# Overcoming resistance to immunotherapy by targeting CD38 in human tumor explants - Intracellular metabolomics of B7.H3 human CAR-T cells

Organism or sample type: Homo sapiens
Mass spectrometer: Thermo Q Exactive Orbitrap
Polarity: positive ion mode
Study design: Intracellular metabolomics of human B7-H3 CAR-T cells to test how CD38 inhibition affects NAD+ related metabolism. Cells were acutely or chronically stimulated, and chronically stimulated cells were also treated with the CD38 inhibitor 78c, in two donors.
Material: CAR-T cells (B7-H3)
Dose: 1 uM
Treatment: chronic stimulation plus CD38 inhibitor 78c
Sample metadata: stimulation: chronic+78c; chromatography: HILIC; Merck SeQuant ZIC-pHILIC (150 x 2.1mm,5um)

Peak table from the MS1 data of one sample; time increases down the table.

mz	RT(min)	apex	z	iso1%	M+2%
192.125	5.77	5.7e5	-	-	-
171.088	5.77	5.7e5	-	-	-
222.099	5.77	5.7e5	-	-	-
219.098	5.77	5.5e5	-	-	-
233.115	5.77	5.4e5	-	-	-
180.114	5.77	5.4e5	-	-	-
222.135	5.77	5.4e5	-	-	-
214.109	5.77	5.3e5	-	-	-
235.119	5.77	5.1e5	-	-	-
158.093	5.77	5.1e5	-	-	-
113.082	5.77	4.9e5	-	-	-
230.104	5.77	4.9e5	-	-	-
260.124	5.77	4.8e5	-	-	-
231.136	5.77	4.8e5	-	-	-
185.104	5.77	4.7e5	-	-	-
277.141	5.77	4.7e5	-	-	-
144.077	5.77	4.7e5	-	-	-
181.072	5.77	4.6e5	-	-	-
180.077	5.77	4.6e5	-	-	-
196.120	5.77	4.6e5	-	-	-
87.092	5.77	4.5e5	-	-	-
244.119	5.77	4.5e5	-	-	-
249.146	5.77	4.4e5	-	-	-
182.104	5.77	4.3e5	-	-	-
228.125	5.77	4.2e5	-	-	-
262.130	5.77	4.1e5	-	-	-
156.114	5.77	4.1e5	-	-	-
235.130	5.77	4.0e5	-	-	-
139.062	5.77	4.0e5	-	-	-
257.114	5.77	4.0e5	-	-	-
169.072	5.77	3.8e5	-	-	-
205.120	5.77	3.8e5	-	-	-
289.141	5.77	3.7e5	-	-	-
152.093	5.77	3.6e5	-	-	-
300.157	5.77	3.6e5	-	-	-
274.141	5.77	3.6e5	-	-	-
217.109	5.77	3.5e5	-	-	-
241.120	5.77	3.5e5	-	-	-
207.088	5.77	3.5e5	-	-	-
252.109	5.77	3.5e5	-	-	-
